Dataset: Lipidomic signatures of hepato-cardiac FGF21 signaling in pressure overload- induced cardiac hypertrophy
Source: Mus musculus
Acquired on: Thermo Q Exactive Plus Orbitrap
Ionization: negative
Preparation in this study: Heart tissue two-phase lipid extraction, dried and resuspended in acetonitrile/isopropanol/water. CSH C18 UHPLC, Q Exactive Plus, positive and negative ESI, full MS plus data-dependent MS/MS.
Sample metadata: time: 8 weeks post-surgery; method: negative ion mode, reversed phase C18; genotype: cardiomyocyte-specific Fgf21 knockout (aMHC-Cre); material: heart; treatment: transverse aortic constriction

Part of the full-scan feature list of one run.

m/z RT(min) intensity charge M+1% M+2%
242.1758 9.54 6.0e4 - - -
268.9856 9.55 7.7e4 - - -
327.1805 9.55 6.4e4 - - -
1027.8664 9.57 3.9e5 1 64 24
178.8576 9.57 3.7e5 - - -
781.5581 9.57 1.1e5 - - -
297.1465 9.57 7.6e4 - - -
701.0451 9.57 7.3e4 - - -
623.0538 9.57 6.9e4 - - -
293.1797 9.57 6.7e4 - - -
177.8588 9.58 3.5e5 - - -
212.8486 9.58 3.2e5 - - -
725.6419 9.58 2.9e5 1 42 -
842.5326 9.58 2.7e5 - - -
955.4308 9.58 2.7e5 1 32 -
473.2827 9.58 2.7e5 1 29 -
769.5596 9.58 2.7e5 1 38 -
182.8555 9.58 2.1e5 - - -
900.4863 9.58 1.3e5 1 58 -
709.6470 9.58 1.1e5 - - -
1326.0712 9.58 1.0e5 1 102 -
463.0226 9.58 6.3e4 - - -
431.0161 9.58 6.0e4 - - -
158.8917 9.59 2.0e5 - - -
179.8559 9.59 1.4e5 - - -
313.1650 9.59 8.3e4 - - -
230.9880 9.59 7.9e4 - - -
236.9953 9.59 7.1e4 - - -
655.0412 9.59 6.2e4 - - -
595.0230 9.59 6.1e4 - - -
214.8457 9.61 1.1e5 - - -
159.9776 9.61 9.4e4 - - -
212.8449 9.61 6.9e4 - - -
940.4643 9.61 6.4e4 - - -
191.0816 9.61 6.1e4 - - -
766.5889 9.61 6.0e4 - - -
922.4758 9.62 2.6e5 - - -
176.8581 9.62 2.1e5 - - -
780.5547 9.62 2.0e5 - - -
586.4978 9.62 1.5e5 1 51 35
728.4019 9.62 1.4e5 1 44 40
214.8507 9.62 1.2e5 - - -
184.8576 9.62 9.6e4 - - -
160.9726 9.62 8.4e4 - - -
353.2010 9.62 6.7e4 - - -
701.5842 9.62 6.2e4 - - -
550.5210 9.63 1.7e5 1 39 -
904.4815 9.63 1.4e5 - - -
725.4021 9.63 1.1e5 - - -
650.4467 9.63 9.3e4 - - -
724.4012 9.63 8.0e4 - - -
913.4450 9.63 5.8e4 - - -
159.9744 9.65 3.0e5 - - -
726.4018 9.65 1.2e5 - - -
156.9798 9.65 1.1e5 - - -
204.8781 9.65 1.1e5 - - -
722.4021 9.65 1.1e5 - - -
727.4034 9.65 1.0e5 - - -
279.1715 9.65 9.8e4 - - -
150.8883 9.65 9.3e4 - - -
181.8561 9.65 8.7e4 - - -
625.0506 9.65 6.7e4 - - -
391.0029 9.65 6.3e4 - - -
253.1193 9.65 6.2e4 - - -
415.0216 9.67 6.6e4 - - -
563.0162 9.67 6.4e4 - - -
840.6229 9.69 8.7e4 - - -
212.9974 9.69 7.7e4 - - -
953.4852 9.70 1.3e5 1 59 -
262.9951 9.70 8.2e4 - - -
905.4840 9.70 7.4e4 - - -
389.0060 9.70 6.5e4 - - -
308.9980 9.72 6.4e4 - - -
423.0081 9.72 5.8e4 - - -
952.4864 9.74 6.4e4 - - -
368.9996 9.74 6.4e4 - - -
249.8259 9.74 6.3e4 - - -
533.0425 9.74 6.2e4 - - -
304.8661 9.75 1.2e5 - - -
791.6014 9.77 3.5e5 - - -
228.9051 9.77 6.5e4 - - -
1235.8009 9.82 1.4e5 1 64 26
183.9162 9.85 1.8e5 - - -
792.6042 9.85 8.9e4 - - -
248.8257 9.86 3.6e5 - - -
216.8532 9.86 1.8e5 - - -
259.9010 9.86 7.8e4 - - -
182.9183 9.86 6.5e4 - - -
243.9057 9.88 2.0e5 - - -
804.5774 9.88 1.2e5 1 54 -
274.8960 9.88 7.9e4 - - -
894.6247 9.89 3.3e5 1 50 18
376.8363 9.89 9.5e4 - - -
217.8776 9.90 2.9e5 - - -
878.5929 9.90 2.1e5 1 50 -
850.5613 9.90 6.6e4 - - -
674.5137 9.91 3.9e5 1 43 9
200.8505 9.91 1.5e5 - - -
247.8922 9.91 9.1e4 - - -
226.9087 9.91 8.3e4 - - -
341.8848 9.93 8.5e4 - - -
173.8813 9.93 6.3e4 - - -
762.5456 9.94 6.0e4 - - -
752.5614 9.98 3.1e5 1 47 14
171.8842 9.98 1.6e5 - - -
301.8664 9.98 9.4e4 - - -
907.6281 10.00 1.3e5 - - -
205.8770 10.00 1.0e5 - - -
240.9112 10.00 9.1e4 - - -
349.8172 10.00 9.1e4 - - -
190.8583 10.00 6.8e4 - - -
780.5557 10.01 3.1e5 1 51 -
883.6270 10.01 5.8e4 - - -
330.8576 10.03 2.8e5 - - -
219.8748 10.03 1.0e5 - - -
227.9066 10.04 1.4e5 - - -
814.5980 10.06 2.2e5 1 52 18
622.5422 10.06 6.4e4 - - -
840.6124 10.07 1.9e5 1 61 -
802.5778 10.07 6.4e4 - - -
184.8630 10.08 6.7e4 - - -
230.9879 10.08 5.9e4 - - -
178.8577 10.10 1.5e5 - - -
245.8159 10.10 6.6e4 - - -
338.8581 10.11 2.2e5 - - -
335.8567 10.11 2.2e5 - - -
161.9124 10.11 1.2e5 - - -
247.8238 10.11 1.2e5 - - -
202.8564 10.11 1.1e5 - - -
298.8673 10.11 6.9e4 - - -
333.8567 10.13 3.7e5 - - -
243.9529 10.13 8.5e4 - - -
176.8583 10.13 8.4e4 - - -
241.8252 10.13 7.9e4 - - -
940.4867 10.14 9.0e4 - - -
369.0361 10.14 6.5e4 - - -
941.4852 10.16 2.0e5 1 61 -
860.5445 10.16 7.2e4 - - -
178.8577 10.17 1.4e5 - - -
892.4815 10.17 1.1e5 1 60 -
746.6148 10.17 1.1e5 - - -
209.8799 10.17 7.5e4 - - -
257.0050 10.17 7.4e4 - - -
337.8561 10.17 6.7e4 - - -
849.4589 10.17 6.1e4 - - -
303.8665 10.17 5.9e4 - - -
867.6324 10.18 6.2e4 - - -
335.0138 10.19 5.8e4 - - -
746.5506 10.22 1.0e5 1 52 -
334.8557 10.23 3.7e5 - - -
326.1881 10.23 2.4e5 - - -
818.5720 10.23 2.2e5 1 55 -
198.8636 10.23 1.9e5 - - -
730.5401 10.23 1.7e5 1 47 -
207.8777 10.23 1.5e5 - - -
866.6293 10.23 1.1e5 - - -
206.8784 10.23 7.5e4 - - -
279.0064 10.23 7.3e4 - - -
771.5653 10.23 6.5e4 - - -
244.9169 10.23 6.3e4 - - -
513.0188 10.23 6.1e4 - - -
332.8560 10.25 1.9e5 - - -
212.9102 10.25 1.2e5 - - -
201.8791 10.25 9.9e4 - - -
215.8453 10.25 9.3e4 - - -
302.8653 10.25 8.4e4 - - -
197.8557 10.25 7.7e4 - - -
284.9970 10.25 6.2e4 - - -
230.9880 10.25 6.2e4 - - -
258.9008 10.26 2.9e5 - - -
176.8583 10.26 8.8e4 - - -
203.8774 10.26 7.4e4 - - -
230.9873 10.30 6.2e4 - - -
898.4759 10.31 1.0e5 - - -
899.4746 10.32 3.0e5 1 50 -
851.4731 10.32 1.3e5 1 38 -
327.1806 10.32 6.2e4 - - -
818.5332 10.34 7.8e4 1 66 -
850.4707 10.36 2.1e5 - - -
567.0283 10.36 5.9e4 - - -
307.0024 10.36 5.8e4 - - -
729.6162 10.37 1.9e5 - - -
746.6154 10.37 1.5e5 1 35 -
495.0287 10.37 6.1e4 - - -
1027.8673 10.37 5.9e4 - - -
725.6424 10.40 1.5e5 1 56 -
297.2438 10.40 6.3e4 - - -
473.2827 10.41 1.6e5 - - -
533.0424 10.41 5.9e4 - - -
385.0312 10.41 5.9e4 - - -
820.6193 10.42 2.0e5 - - -
743.6111 10.43 1.8e5 - - -
952.5591 10.43 1.6e5 1 56 -
775.5140 10.43 1.5e5 - - -
1142.8471 10.43 8.3e4 1 55 -
844.5485 10.43 6.8e4 - - -
196.8780 10.43 6.2e4 - - -
745.6113 10.44 3.7e5 - - -
742.6324 10.44 9.4e4 - - -
756.5557 10.44 7.4e4 1 62 -
